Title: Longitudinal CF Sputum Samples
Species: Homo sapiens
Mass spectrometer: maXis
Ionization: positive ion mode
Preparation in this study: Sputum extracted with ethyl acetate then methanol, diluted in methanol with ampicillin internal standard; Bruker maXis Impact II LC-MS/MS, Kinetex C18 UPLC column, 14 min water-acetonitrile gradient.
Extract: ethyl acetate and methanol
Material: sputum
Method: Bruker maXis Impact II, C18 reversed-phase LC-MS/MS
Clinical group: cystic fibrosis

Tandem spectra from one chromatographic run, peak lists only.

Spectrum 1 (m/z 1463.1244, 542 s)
Weak [up to 5%] at m/z 720.592	745.597	746.598	854.695.
Medium [5 to 20%] at m/z 184.074	736.559	758.565	759.574	762.584	763.595.
Strong [20 to 50%] at m/z 734.565	735.570.
Very strong [over 50%] at m/z 760.583	761.584.

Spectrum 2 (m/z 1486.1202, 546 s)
Medium [5 to 20%] at m/z 184.073	735.564	758.577	759.584	762.594	782.559	785.594	788.617.
Strong [20 to 50%] at m/z 734.568	784.589	786.605	787.604.
Very strong [over 50%] at m/z 760.583	761.588.

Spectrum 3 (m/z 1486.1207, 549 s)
Weak [up to 5%] at m/z 702.541	785.592.
Medium [5 to 20%] at m/z 184.075	735.575	758.569	759.567	762.594	784.594	787.604	788.618.
Strong [20 to 50%] at m/z 734.566	761.590	786.603.
Very strong [over 50%] at m/z 760.584.

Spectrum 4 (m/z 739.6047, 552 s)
Weak [up to 5%] at m/z 186.076	383.298	735.577	736.578.
Medium [5 to 20%] at m/z 185.076	382.299.
Very strong [over 50%] at m/z 184.073	381.296.

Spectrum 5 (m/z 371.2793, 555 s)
Medium [5 to 20%] at m/z 95.094	100.079	111.046	122.053	123.114	138.136	225.123	340.147	341.319	366.327	369.427.
Strong [20 to 50%] at m/z 120.057	283.260.
Very strong [over 50%] at m/z 340.316.

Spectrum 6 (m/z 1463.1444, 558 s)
Weak [up to 5%] at m/z 744.582.
Medium [5 to 20%] at m/z 703.568	704.571	705.588	735.570	736.576	758.567	759.563.
Strong [20 to 50%] at m/z 184.073	734.568	762.590	1463.154.
Very strong [over 50%] at m/z 760.583	761.587.

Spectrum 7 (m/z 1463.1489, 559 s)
Weak [up to 5%] at m/z 760.686	1461.126.
Medium [5 to 20%] at m/z 703.574	704.572	735.572	756.555	758.569	759.565	762.590.
Strong [20 to 50%] at m/z 184.072	734.570	761.589	1463.152.
Very strong [over 50%] at m/z 760.583.

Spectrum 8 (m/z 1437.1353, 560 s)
Medium [5 to 20%] at m/z 705.582	718.572	720.581	736.591	760.581	761.572	1435.136.
Strong [20 to 50%] at m/z 725.555	735.566.
Very strong [over 50%] at m/z 184.073	703.572	704.578	734.568	1437.138.

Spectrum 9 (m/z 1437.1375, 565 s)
Weak [up to 5%] at m/z 706.565.
Medium [5 to 20%] at m/z 725.548	726.553	732.558	735.573	736.573	773.649	918.661.
Strong [20 to 50%] at m/z 184.072	705.586	734.569.
Very strong [over 50%] at m/z 703.576	704.580	1437.140.

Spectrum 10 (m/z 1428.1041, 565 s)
Weak [up to 5%] at m/z 702.545	706.571	724.525	726.550.
Medium [5 to 20%] at m/z 184.073	705.583	725.561.
Strong [20 to 50%] at m/z 704.578.
Very strong [over 50%] at m/z 703.572.

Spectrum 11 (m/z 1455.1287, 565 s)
Weak [up to 5%] at m/z 185.078	392.293	724.528	725.551	726.568.
Medium [5 to 20%] at m/z 184.072	705.583	734.566.
Strong [20 to 50%] at m/z 704.576.
Very strong [over 50%] at m/z 703.574.

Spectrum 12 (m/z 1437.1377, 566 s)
Medium [5 to 20%] at m/z 453.947	706.584	720.598	725.553	736.559	736.587	1435.134.
Strong [20 to 50%] at m/z 184.072	705.577	734.564	735.576.
Very strong [over 50%] at m/z 703.578	704.578	1437.141.

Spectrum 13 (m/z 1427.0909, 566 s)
Weak [up to 5%] at m/z 724.521	1424.168	1425.175.
Medium [5 to 20%] at m/z 184.073	705.578	725.551.
Strong [20 to 50%] at m/z 704.578.
Very strong [over 50%] at m/z 703.574.

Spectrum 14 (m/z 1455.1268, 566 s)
Weak [up to 5%] at m/z 702.547	704.510	706.571	724.521	725.544	726.551	735.571	1453.187.
Medium [5 to 20%] at m/z 184.072	705.580	734.564.
Strong [20 to 50%] at m/z 704.577.
Very strong [over 50%] at m/z 703.574.

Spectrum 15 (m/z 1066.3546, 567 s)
Medium [5 to 20%] at m/z 184.071	312.366	366.146	727.561	767.565	769.575	782.563	805.860	809.578	810.604.
Strong [20 to 50%] at m/z 704.576	726.560.
Very strong [over 50%] at m/z 703.575	725.551.

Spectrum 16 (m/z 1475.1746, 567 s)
Medium [5 to 20%] at m/z 724.528	726.566	746.603	750.540	760.601	771.605	772.623	782.558	1473.208.
Strong [20 to 50%] at m/z 184.074	704.577	725.556	1475.164.
Very strong [over 50%] at m/z 703.575.

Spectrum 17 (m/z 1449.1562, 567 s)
Weak [up to 5%] at m/z 720.596	727.551	750.541.
Medium [5 to 20%] at m/z 702.542	703.886	724.525	725.573	726.554	744.581	746.606	1447.156.
Strong [20 to 50%] at m/z 184.072	704.573.
Very strong [over 50%] at m/z 703.573.

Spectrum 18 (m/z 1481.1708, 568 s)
Medium [5 to 20%] at m/z 184.073	705.584	726.559	734.565	761.581	762.597	782.560	1477.200	1478.158	1481.150.
Strong [20 to 50%] at m/z 704.575	725.557	760.585.
Very strong [over 50%] at m/z 703.574.

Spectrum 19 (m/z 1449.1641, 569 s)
Weak [up to 5%] at m/z 185.072	364.261	744.624	746.595	750.534.
Medium [5 to 20%] at m/z 184.074	705.578	724.538	725.542	726.556	1447.147	1449.171.
Strong [20 to 50%] at m/z 704.576.
Very strong [over 50%] at m/z 703.573.

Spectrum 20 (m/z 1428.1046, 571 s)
Weak [up to 5%] at m/z 364.253	702.546	724.536	726.563.
Medium [5 to 20%] at m/z 705.574	725.552.
Strong [20 to 50%] at m/z 184.072	704.578.
Very strong [over 50%] at m/z 703.576.

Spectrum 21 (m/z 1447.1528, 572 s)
Medium [5 to 20%] at m/z 361.275	702.548	705.581	720.583	724.533	726.560	745.590	746.603	747.590	1447.150.
Strong [20 to 50%] at m/z 184.076	704.584	725.562.
Very strong [over 50%] at m/z 703.572.

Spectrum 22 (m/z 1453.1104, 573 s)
Weak [up to 5%] at m/z 185.077	703.494	706.582	724.528	725.599	726.559	734.570	750.550	1451.163.
Medium [5 to 20%] at m/z 184.072	705.579	725.542.
Strong [20 to 50%] at m/z 704.575.
Very strong [over 50%] at m/z 703.572.

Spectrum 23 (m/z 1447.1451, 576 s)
Medium [5 to 20%] at m/z 561.509	705.583	720.594	726.579	743.551	746.561	760.597	786.585	1408.132.
Strong [20 to 50%] at m/z 184.070	704.570	724.516	725.554.
Very strong [over 50%] at m/z 703.570.

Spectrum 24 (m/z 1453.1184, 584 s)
Weak [up to 5%] at m/z 185.077	339.286	702.554	705.690	706.608	750.548	782.575	1449.120.
Medium [5 to 20%] at m/z 705.577	725.555	726.562.
Strong [20 to 50%] at m/z 184.073	704.574.
Very strong [over 50%] at m/z 703.570.

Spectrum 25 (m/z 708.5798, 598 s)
Weak [up to 5%] at m/z 124.998.
Medium [5 to 20%] at m/z 185.075	186.077.
Very strong [over 50%] at m/z 184.073.

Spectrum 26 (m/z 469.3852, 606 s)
Medium [5 to 20%] at m/z 95.083	107.086	108.136	123.115	128.080	181.083	183.099	188.996	282.148	324.243	339.186	352.265	368.352.
Very strong [over 50%] at m/z 469.383.

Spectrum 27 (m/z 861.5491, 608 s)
Medium [5 to 20%] at m/z 185.076	416.179	472.247	528.302	582.248	619.290	637.300	731.411.
Strong [20 to 50%] at m/z 563.226	581.237.
Very strong [over 50%] at m/z 184.073	415.176	471.234	527.299.

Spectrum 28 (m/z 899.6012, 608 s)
Weak [up to 5%] at m/z 96.106	113.062	123.121	305.988	627.531	842.615	896.658.
Medium [5 to 20%] at m/z 219.172	839.587	840.595	841.608	843.628.
Very strong [over 50%] at m/z 184.074	899.603.

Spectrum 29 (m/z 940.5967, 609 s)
Weak [up to 5%] at m/z 284.290	305.991	726.573	733.428.
Medium [5 to 20%] at m/z 472.239	473.254	582.243	583.248	676.352	732.404	773.620	937.584	938.573.
Very strong [over 50%] at m/z 940.599.

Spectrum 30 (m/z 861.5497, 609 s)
Weak [up to 5%] at m/z 86.099	472.238	857.726.
Medium [5 to 20%] at m/z 185.072	264.265	415.171	416.174	471.237	520.504	527.300	563.240	675.350	858.723.
Very strong [over 50%] at m/z 184.072.

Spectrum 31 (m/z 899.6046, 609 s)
Weak [up to 5%] at m/z 86.099	95.090	146.990	184.126	694.636.
Medium [5 to 20%] at m/z 185.080	219.172	840.588	841.608	842.613	843.622	896.647.
Strong [20 to 50%] at m/z 839.584.
Very strong [over 50%] at m/z 184.073.

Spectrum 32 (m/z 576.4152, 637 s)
Medium [5 to 20%] at m/z 123.043	195.060	307.109	308.109	365.177	420.233	475.297	476.299	497.418	573.492	574.499.
Strong [20 to 50%] at m/z 364.172	419.230.
Very strong [over 50%] at m/z 363.172.

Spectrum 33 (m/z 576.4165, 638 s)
Medium [5 to 20%] at m/z 113.055	119.086	157.099	179.102	261.158	363.269	364.175	475.304	573.465	574.488	574.570.
Strong [20 to 50%] at m/z 419.235.
Very strong [over 50%] at m/z 307.111	363.168.

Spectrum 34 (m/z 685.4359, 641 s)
Medium [5 to 20%] at m/z 97.066	111.051	125.038	137.065	137.094	211.093	237.108	280.150	281.092	445.344	584.511	683.343	683.578.
Very strong [over 50%] at m/z 685.435.

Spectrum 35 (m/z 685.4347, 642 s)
Medium [5 to 20%] at m/z 113.061	123.043	191.143	197.041	209.037	341.040	341.265	343.174	487.358	496.268	497.286	571.460.
Strong [20 to 50%] at m/z 184.075.
Very strong [over 50%] at m/z 685.436.

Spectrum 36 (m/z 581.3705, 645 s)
Medium [5 to 20%] at m/z 125.094	168.044	181.087	183.061	193.025	219.102	223.137	261.180	295.275	311.108	311.315	331.116	351.134.
Very strong [over 50%] at m/z 581.368.

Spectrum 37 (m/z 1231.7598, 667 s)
Medium [5 to 20%] at m/z 184.070	259.170	725.569	743.582	809.572	816.585	1118.613	1176.678	1227.801	1227.930	1228.808.
Strong [20 to 50%] at m/z 1157.684	1158.676.
Very strong [over 50%] at m/z 1231.761.

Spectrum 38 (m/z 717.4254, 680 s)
Weak [up to 5%] at m/z 113.058	193.154	442.227	499.306	575.504	578.521	655.463.
Medium [5 to 20%] at m/z 339.288	340.286	441.213	498.286.
Strong [20 to 50%] at m/z 717.424.
Very strong [over 50%] at m/z 184.073	497.277.

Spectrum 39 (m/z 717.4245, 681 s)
Weak [up to 5%] at m/z 107.087	149.131	211.096	363.164	497.221	499.288	577.515.
Medium [5 to 20%] at m/z 339.288	441.209	498.282	655.473	717.429.
Very strong [over 50%] at m/z 184.072	497.277.

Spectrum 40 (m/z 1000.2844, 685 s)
Medium [5 to 20%] at m/z 285.004	446.114	725.564	808.575.
Strong [20 to 50%] at m/z 299.060	356.069	372.106	373.096	429.096	431.085	445.113	996.730.
Very strong [over 50%] at m/z 355.067	371.100.

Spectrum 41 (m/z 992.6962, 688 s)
Weak [up to 5%] at m/z 300.287	342.161	544.453	790.573.
Medium [5 to 20%] at m/z 184.071	211.085	583.553	756.573	780.574	791.609	794.607	804.555	808.582.
Very strong [over 50%] at m/z 992.705.

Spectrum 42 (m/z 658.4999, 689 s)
Medium [5 to 20%] at m/z 99.043	213.145	237.108	259.169	277.141	301.189	317.173	401.199	421.319	598.521	656.623.
Strong [20 to 50%] at m/z 546.367	656.488.
Very strong [over 50%] at m/z 658.502.

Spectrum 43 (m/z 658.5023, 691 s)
Medium [5 to 20%] at m/z 125.056	142.053	157.080	165.054	179.068	223.096	237.107	325.155	339.156	341.163	544.364	655.562.
Strong [20 to 50%] at m/z 546.376.
Very strong [over 50%] at m/z 658.497.

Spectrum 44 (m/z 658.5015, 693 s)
Medium [5 to 20%] at m/z 85.064	111.082	146.117	209.079	211.133	255.117	282.116	309.174	369.189	382.311	548.387	656.624.
Strong [20 to 50%] at m/z 546.370.
Very strong [over 50%] at m/z 658.501.

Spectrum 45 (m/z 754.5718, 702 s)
Medium [5 to 20%] at m/z 146.982	184.072	361.273	362.275	363.285	573.482	613.544	697.473	709.381	713.385	754.574.
Very strong [over 50%] at m/z 710.384	711.380	712.382.

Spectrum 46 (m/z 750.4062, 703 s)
Weak [up to 5%] at m/z 164.008	185.074	362.279	587.545	609.518	611.536	707.501	748.618.
Medium [5 to 20%] at m/z 361.274	712.380.
Very strong [over 50%] at m/z 184.073	709.379	710.382	711.378.

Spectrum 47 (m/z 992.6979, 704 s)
Weak [up to 5%] at m/z 96.021	184.073	509.265	574.283	646.594	690.534	791.562	791.610	794.600	804.566	810.581	816.601	920.397.
Very strong [over 50%] at m/z 992.701.

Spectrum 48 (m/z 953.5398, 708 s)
Medium [5 to 20%] at m/z 564.285	676.353	677.371	711.281	712.276	729.292	730.283.
Strong [20 to 50%] at m/z 564.233	619.289	620.295	675.350	731.420	732.415.
Very strong [over 50%] at m/z 563.227.

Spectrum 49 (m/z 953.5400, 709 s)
Medium [5 to 20%] at m/z 527.314	565.233	621.290	677.333	729.302.
Strong [20 to 50%] at m/z 415.170	564.232	619.294	620.289	675.349	676.356	731.414	732.420.
Very strong [over 50%] at m/z 563.225.

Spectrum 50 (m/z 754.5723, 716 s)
Medium [5 to 20%] at m/z 146.983	164.008	184.073	337.270	363.286	392.287	709.510	713.384	752.553.
Strong [20 to 50%] at m/z 361.272	709.377	710.381	712.382.
Very strong [over 50%] at m/z 711.380.

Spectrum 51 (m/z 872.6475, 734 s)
Medium [5 to 20%] at m/z 146.981	251.121	691.581	811.554	812.571	870.607	870.647.
Strong [20 to 50%] at m/z 808.590	813.577	814.579	815.588	817.602.
Very strong [over 50%] at m/z 184.071	872.635.

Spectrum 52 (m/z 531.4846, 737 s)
Medium [5 to 20%] at m/z 109.064	140.044	179.144	193.091	203.150	213.061	221.116	239.129	295.149	319.217	343.182	473.393.
Strong [20 to 50%] at m/z 529.451.
Very strong [over 50%] at m/z 531.482.

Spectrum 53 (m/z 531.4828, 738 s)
Medium [5 to 20%] at m/z 123.080	153.129	163.166	174.099	237.074	255.118	271.115	272.111	283.264	284.265	306.140	325.160	487.355.
Very strong [over 50%] at m/z 531.485.

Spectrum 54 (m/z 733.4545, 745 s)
Weak [up to 5%] at m/z 210.087	259.161	313.163	339.290	441.211	497.388	499.284	667.522.
Medium [5 to 20%] at m/z 185.076	340.280	498.282.
Very strong [over 50%] at m/z 184.073	497.279	733.453.

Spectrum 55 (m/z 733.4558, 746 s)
Weak [up to 5%] at m/z 104.107	124.996	155.178	181.118	183.056	185.076	337.278	339.289	363.200	441.212.
Medium [5 to 20%] at m/z 498.281.
Strong [20 to 50%] at m/z 497.277	733.456.
Very strong [over 50%] at m/z 184.073.

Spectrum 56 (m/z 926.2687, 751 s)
Medium [5 to 20%] at m/z 223.067	297.080	299.065	357.064.
Strong [20 to 50%] at m/z 356.067	359.033	372.105	373.079	429.087	923.002.
Very strong [over 50%] at m/z 355.070	371.099	445.118	922.004.

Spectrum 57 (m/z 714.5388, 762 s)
Medium [5 to 20%] at m/z 194.086	206.086	255.123	265.102	323.169	399.253	437.178	509.508	510.497	645.549	656.462	711.630.
Strong [20 to 50%] at m/z 655.466.
Very strong [over 50%] at m/z 184.072.

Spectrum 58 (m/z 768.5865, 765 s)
Weak [up to 5%] at m/z 120.966	164.006	185.077	563.530	564.546	585.518	627.532	712.521.
Medium [5 to 20%] at m/z 146.980	709.510	710.516	711.527	768.586.
Very strong [over 50%] at m/z 184.073.

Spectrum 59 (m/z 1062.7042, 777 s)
Medium [5 to 20%] at m/z 283.057	427.232	769.574	772.532	808.578	809.586	810.616	816.589	995.795	996.715	997.724	1017.715.
Strong [20 to 50%] at m/z 995.704.
Very strong [over 50%] at m/z 994.712.

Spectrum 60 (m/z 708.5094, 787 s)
Medium [5 to 20%] at m/z 185.076	186.078	439.202	496.266	609.393	687.449.
Strong [20 to 50%] at m/z 495.264	552.332	608.396	664.452.
Very strong [over 50%] at m/z 184.072	551.329	607.389	663.448.
